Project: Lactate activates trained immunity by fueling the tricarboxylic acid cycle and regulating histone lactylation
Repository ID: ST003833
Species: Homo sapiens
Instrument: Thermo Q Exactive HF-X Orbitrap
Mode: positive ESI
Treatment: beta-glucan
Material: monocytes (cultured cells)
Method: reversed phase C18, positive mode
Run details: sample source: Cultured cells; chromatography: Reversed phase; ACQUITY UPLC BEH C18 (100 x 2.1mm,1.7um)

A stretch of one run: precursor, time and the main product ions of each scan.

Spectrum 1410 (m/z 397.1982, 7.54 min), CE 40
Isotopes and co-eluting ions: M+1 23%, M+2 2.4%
strong (>30%): 397.198
medium (5-30%): 303.748
weak (<5%): 235.014 284.157 191.066 268.978 365.302 70.099 50.038

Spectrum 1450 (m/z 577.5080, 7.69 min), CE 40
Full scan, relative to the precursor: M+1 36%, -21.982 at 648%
strong (>30%): 577.508
weak (<5%): 208.942 184.073 322.253 303.747 491.122 533.486 531.394 69.942 449.821 365.843 405.965 52.897 158.986 212.058

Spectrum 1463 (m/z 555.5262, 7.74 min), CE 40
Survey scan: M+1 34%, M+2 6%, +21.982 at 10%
strong (>30%): 282.259 555.526
medium (5-30%): 114.072 256.263 57.070
weak (<5%): 71.086 281.263

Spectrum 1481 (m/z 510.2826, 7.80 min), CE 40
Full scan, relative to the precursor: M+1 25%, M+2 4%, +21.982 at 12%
strong (>30%): 351.252 303.761 474.262 392.181 80.900 89.102 229.144 367.409 328.953 156.953 507.199 353.785 313.201 112.081

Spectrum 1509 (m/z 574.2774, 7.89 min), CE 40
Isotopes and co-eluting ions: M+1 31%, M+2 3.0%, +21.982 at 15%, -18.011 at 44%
strong (>30%): 104.107 184.073 208.945 79.054 86.096 303.756 91.054 117.070 119.085 98.984 381.140 143.133
medium (5-30%): 208.033 434.830

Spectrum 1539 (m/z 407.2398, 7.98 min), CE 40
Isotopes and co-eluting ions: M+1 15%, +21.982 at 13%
strong (>30%): 407.240
medium (5-30%): 303.757 208.951 184.073 208.941
weak (<5%): 156.202 217.842 70.004

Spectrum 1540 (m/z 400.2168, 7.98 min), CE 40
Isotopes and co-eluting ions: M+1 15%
strong (>30%): 400.217
medium (5-30%): 303.759
weak (<5%): 208.940 344.251 315.735 166.055 192.041 127.075 64.938

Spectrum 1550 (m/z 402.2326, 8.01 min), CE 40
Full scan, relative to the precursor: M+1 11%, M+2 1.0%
strong (>30%): 402.232
medium (5-30%): 208.948 303.743 303.761 226.098 115.138
weak (<5%): 51.966 120.129

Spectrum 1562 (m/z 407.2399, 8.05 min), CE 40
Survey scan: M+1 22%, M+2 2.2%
strong (>30%): 407.240
medium (5-30%): 303.750
weak (<5%): 328.216 184.074 215.120 186.878 165.063 100.967 297.352 193.023

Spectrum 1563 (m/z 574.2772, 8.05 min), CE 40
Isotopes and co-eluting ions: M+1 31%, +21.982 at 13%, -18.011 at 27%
strong (>30%): 303.758 184.074 98.984 197.081 81.034 86.097 155.010 556.918 303.740 130.149 141.178
medium (5-30%): 59.921

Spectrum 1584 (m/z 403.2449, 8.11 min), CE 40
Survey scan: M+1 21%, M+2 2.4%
strong (>30%): 403.245
medium (5-30%): 373.091
weak (<5%): 303.760 303.742 113.002 95.002 309.754 376.130 379.453 80.009

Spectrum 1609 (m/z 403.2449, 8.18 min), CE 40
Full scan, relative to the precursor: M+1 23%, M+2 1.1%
strong (>30%): 403.245
medium (5-30%): 303.747 208.944 373.092 77.885
weak (<5%): 298.993 165.840 97.861 117.925

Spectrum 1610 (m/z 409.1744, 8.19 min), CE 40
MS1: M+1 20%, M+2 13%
strong (>30%): 409.174
medium (5-30%): 208.943 303.748 369.319 93.968 112.100 144.065 157.968
weak (<5%): 66.054

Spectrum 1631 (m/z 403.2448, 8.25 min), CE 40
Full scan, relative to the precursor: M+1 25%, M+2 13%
strong (>30%): 403.244
medium (5-30%): 373.090 303.750 208.947
weak (<5%): 334.687 182.176 125.001

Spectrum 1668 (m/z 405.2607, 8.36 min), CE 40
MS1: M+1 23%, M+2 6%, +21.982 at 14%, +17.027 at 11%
strong (>30%): 405.260
medium (5-30%): 208.942 303.761 303.742 184.072
weak (<5%): 396.209 84.001 240.255 108.066 350.054 194.191 87.016

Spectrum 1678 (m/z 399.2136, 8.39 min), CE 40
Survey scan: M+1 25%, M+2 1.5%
strong (>30%): 399.213
medium (5-30%): 213.055 157.065 303.747
weak (<5%): 303.765 381.292 163.039 144.859 114.923 381.173 119.985 209.774 56.956 83.946 172.211 157.015

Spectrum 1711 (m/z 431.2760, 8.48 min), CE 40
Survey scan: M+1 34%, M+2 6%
strong (>30%): 431.276
medium (5-30%): 303.747 208.951 208.941 184.073 303.763 300.038 146.900 174.988 253.148 81.928 187.143 219.897
weak (<5%): 226.175 60.891 356.061 92.874

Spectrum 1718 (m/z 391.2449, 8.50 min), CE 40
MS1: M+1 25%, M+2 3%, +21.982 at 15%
strong (>30%): 391.245
medium (5-30%): 149.023
weak (<5%): 303.750 208.940 167.034 208.950 71.086 235.064 123.118 303.767 289.689 166.884 143.078 126.022

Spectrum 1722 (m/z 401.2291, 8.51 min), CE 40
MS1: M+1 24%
strong (>30%): 401.229
medium (5-30%): 303.761
weak (<5%): 184.072 365.670 218.038 261.998 171.032 82.929 235.841 105.000 72.920

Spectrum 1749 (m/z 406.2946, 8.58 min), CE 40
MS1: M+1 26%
strong (>30%): 406.292 208.944 184.073 303.748 235.977 86.097
medium (5-30%): 112.091 94.936 134.986

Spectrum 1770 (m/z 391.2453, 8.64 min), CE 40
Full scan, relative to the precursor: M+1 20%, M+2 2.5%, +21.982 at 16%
strong (>30%): 391.245
medium (5-30%): 149.023
weak (<5%): 303.750 71.086 167.034 364.938 98.953 169.213 243.906 117.071 79.943

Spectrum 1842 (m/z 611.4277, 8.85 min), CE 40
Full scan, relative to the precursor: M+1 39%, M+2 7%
strong (>30%): 317.208
medium (5-30%): 184.073 208.944 303.751
weak (<5%): 104.107 496.241 545.258

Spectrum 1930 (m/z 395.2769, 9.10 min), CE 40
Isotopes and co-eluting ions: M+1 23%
strong (>30%): 395.276
weak (<5%): 184.073 351.300

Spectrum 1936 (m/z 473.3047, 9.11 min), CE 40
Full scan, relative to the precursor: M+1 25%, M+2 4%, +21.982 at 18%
strong (>30%): 473.305 184.073 413.282 86.096
medium (5-30%): 455.293 125.000 303.755 208.942 186.153 171.978 71.073

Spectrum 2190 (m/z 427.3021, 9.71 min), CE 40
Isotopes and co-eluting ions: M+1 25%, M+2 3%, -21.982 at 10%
strong (>30%): 427.302
weak (<5%): 184.073 208.944 165.091 303.752

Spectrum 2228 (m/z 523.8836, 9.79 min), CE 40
strong (>30%): 184.073
medium (5-30%): 86.096 125.000
weak (<5%): 60.081 104.107

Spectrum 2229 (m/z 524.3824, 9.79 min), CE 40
strong (>30%): 184.073
medium (5-30%): 86.096 125.000
weak (<5%): 60.081

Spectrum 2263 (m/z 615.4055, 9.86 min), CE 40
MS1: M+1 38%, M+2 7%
strong (>30%): 335.166
medium (5-30%): 333.150 331.135 342.307 255.068 334.169 109.065
weak (<5%): 303.747 208.949 184.073 561.332 353.176 158.082 335.143 283.113

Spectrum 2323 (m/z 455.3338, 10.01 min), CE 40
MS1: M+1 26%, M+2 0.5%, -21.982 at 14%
strong (>30%): 455.334
weak (<5%): 184.073 86.096 208.947 125.000 303.758

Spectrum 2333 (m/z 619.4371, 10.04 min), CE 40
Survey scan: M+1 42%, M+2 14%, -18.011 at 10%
strong (>30%): 355.192 337.182 335.166
medium (5-30%): 333.150 353.177 354.196 90.948 72.937 336.185
weak (<5%): 165.000 378.208 369.209 255.067 108.958 151.020 165.036

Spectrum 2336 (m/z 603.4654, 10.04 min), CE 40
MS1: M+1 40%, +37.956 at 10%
strong (>30%): 339.220 321.209
medium (5-30%): 357.231 56.965

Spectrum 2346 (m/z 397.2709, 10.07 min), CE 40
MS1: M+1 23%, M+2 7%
strong (>30%): 341.235 208.947 303.754 184.073 359.246 56.965
medium (5-30%): 193.907 194.902 235.299 74.023 263.091 284.252 73.963

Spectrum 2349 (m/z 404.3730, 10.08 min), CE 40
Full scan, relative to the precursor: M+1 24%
strong (>30%): 184.074 303.753 208.945 280.211 204.766 234.938 94.047 56.959 291.985 198.214

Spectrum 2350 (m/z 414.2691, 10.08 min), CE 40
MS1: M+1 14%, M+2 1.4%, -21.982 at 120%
strong (>30%): 414.269
medium (5-30%): 184.073 302.143 358.211 208.946 339.220 86.096 303.749 146.974 336.167 376.223 356.194 240.227 302.161 178.086 243.065
weak (<5%): 333.201 136.020 198.046 271.280

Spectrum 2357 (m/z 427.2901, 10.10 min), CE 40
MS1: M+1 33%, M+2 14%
strong (>30%): 161.030 427.290 133.035
medium (5-30%): 151.045 179.040 361.279 184.073 131.019
weak (<5%): 86.096 103.024 303.756 121.035 143.019

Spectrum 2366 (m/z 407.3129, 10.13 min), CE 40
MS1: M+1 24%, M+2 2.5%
strong (>30%): 407.312
weak (<5%): 303.746 89.060 81.070 184.074 283.871 133.086 303.762 174.118 69.070 125.000 195.065 234.988 120.909 118.915

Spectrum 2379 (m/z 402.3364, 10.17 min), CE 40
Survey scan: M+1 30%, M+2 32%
strong (>30%): 303.752 184.074 81.070 208.948 247.981 125.000 135.947 160.815 99.093 192.209 134.826 63.992

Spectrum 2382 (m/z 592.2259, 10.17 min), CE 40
strong (>30%): 303.758 86.096 104.107 278.284 397.827 95.086 84.068 148.824 151.963 79.054 67.054 88.061 328.154 81.033 156.185

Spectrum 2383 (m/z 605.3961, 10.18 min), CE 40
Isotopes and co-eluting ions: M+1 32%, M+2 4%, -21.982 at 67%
strong (>30%): 605.394 303.750 184.073
medium (5-30%): 81.070 573.878 573.378 193.061 595.175 194.006 194.176 85.038 232.857 255.294 369.444 75.980 51.923

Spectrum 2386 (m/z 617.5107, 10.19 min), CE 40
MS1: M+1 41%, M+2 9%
strong (>30%): 617.510
weak (<5%): 361.270 313.273 184.073

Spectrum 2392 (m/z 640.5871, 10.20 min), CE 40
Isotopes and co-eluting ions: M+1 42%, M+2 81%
strong (>30%): 184.073 303.746 535.123 605.536 83.929 180.963 79.987 213.034

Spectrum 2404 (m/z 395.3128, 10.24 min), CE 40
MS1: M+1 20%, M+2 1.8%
strong (>30%): 395.312
medium (5-30%): 208.941 303.761 97.916 189.180 186.209 95.085 56.026 184.074 50.920

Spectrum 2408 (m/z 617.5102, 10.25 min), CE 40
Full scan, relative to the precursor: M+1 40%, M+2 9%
strong (>30%): 617.510
weak (<5%): 303.746 133.101 69.070 361.269 184.074 57.070 527.218 368.044 131.124 95.086 64.037

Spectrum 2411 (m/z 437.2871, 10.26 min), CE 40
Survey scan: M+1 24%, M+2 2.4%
strong (>30%): 437.285
medium (5-30%): 208.943 369.299 86.096 184.073 303.762 303.744 57.070 125.000 410.981 81.070 414.650 282.339

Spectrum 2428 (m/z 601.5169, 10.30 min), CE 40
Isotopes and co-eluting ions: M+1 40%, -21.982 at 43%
strong (>30%): 601.516
weak (<5%): 104.107 341.306 208.947 542.330 81.070 303.761 184.073 431.345 86.097 110.849 265.717 379.144 533.993 303.744 95.922

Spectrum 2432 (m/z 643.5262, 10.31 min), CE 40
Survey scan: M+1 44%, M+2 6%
strong (>30%): 643.524
weak (<5%): 208.945 303.759 361.270 339.288 184.074 183.940 160.885 208.093 154.860 181.973

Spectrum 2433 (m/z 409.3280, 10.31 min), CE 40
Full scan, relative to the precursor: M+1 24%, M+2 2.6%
strong (>30%): 409.328
medium (5-30%): 303.752 368.217
weak (<5%): 208.943 189.005 367.252 369.210 192.080 116.859 337.955 86.096 169.989 109.101 118.853 289.939 311.731 151.808 121.969

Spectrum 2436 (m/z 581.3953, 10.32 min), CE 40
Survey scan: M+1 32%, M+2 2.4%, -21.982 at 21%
strong (>30%): 581.395
medium (5-30%): 303.756
weak (<5%): 184.074 451.334 327.093 531.854 147.920 105.965

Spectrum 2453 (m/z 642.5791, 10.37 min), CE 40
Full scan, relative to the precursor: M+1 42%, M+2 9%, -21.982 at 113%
strong (>30%): 642.578
medium (5-30%): 303.749 208.949
weak (<5%): 275.039 443.512 196.884 55.040 72.989 67.029

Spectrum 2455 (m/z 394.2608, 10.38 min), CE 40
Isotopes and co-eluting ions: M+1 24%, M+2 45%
strong (>30%): 188.022 174.006 394.261 202.037 195.123
medium (5-30%): 176.022 184.027 170.011 198.043 296.151 89.060 240.089 303.757 254.104 209.117 216.053 143.000 282.135 159.990 172.027 157.016 140.984

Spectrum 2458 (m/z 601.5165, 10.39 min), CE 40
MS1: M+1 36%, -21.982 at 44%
strong (>30%): 601.516
medium (5-30%): 303.745 208.944 341.303 89.060 303.762 184.074 430.104 530.302
weak (<5%): 101.047 144.988

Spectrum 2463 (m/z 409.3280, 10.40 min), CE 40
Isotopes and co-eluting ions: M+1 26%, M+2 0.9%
strong (>30%): 409.328
weak (<5%): 303.760 303.740 86.097 113.881 184.074 164.095 378.167 60.000 156.916

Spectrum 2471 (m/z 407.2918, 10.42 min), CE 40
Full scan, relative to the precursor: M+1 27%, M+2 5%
strong (>30%): 407.291 208.942 303.758 184.073
medium (5-30%): 107.085 86.096 335.188 300.909 403.937 112.125 242.290 355.028

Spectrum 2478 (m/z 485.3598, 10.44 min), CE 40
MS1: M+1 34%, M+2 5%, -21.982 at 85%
strong (>30%): 485.359
medium (5-30%): 208.941 303.759 86.096 415.932 53.994 304.239 110.008
weak (<5%): 63.954 187.121 136.948

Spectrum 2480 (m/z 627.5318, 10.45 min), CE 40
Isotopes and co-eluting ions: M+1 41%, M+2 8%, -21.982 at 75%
strong (>30%): 627.530
medium (5-30%): 303.745 303.764
weak (<5%): 347.914 206.004 110.013 286.916 290.932 117.067 195.107

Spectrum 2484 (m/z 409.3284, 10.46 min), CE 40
strong (>30%): 303.761 184.074 303.742 409.326 56.045 236.799 93.070 119.014 396.901 173.057 402.472
medium (5-30%): 63.010 123.853 69.070

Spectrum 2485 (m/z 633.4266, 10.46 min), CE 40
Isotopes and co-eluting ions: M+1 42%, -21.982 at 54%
strong (>30%): 303.759 208.944 633.425 184.074 345.191 200.109 247.868 79.894 188.049 273.882

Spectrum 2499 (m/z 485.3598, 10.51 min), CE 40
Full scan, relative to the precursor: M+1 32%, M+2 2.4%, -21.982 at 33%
strong (>30%): 485.359
medium (5-30%): 303.745 303.764 194.995
weak (<5%): 184.073 264.280 133.970 427.286 194.240

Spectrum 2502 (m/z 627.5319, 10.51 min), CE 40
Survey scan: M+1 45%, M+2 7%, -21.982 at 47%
strong (>30%): 627.531
medium (5-30%): 237.079 208.946 184.073 303.759 303.742
weak (<5%): 238.080 384.677 596.245 264.889 83.909 421.063 130.108 224.207

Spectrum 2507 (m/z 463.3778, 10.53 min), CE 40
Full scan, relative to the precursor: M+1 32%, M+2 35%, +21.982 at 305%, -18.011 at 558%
strong (>30%): 86.096 177.091 184.073 208.949 303.762 167.993 97.101 69.070 450.772 247.847 180.791 98.001 74.006
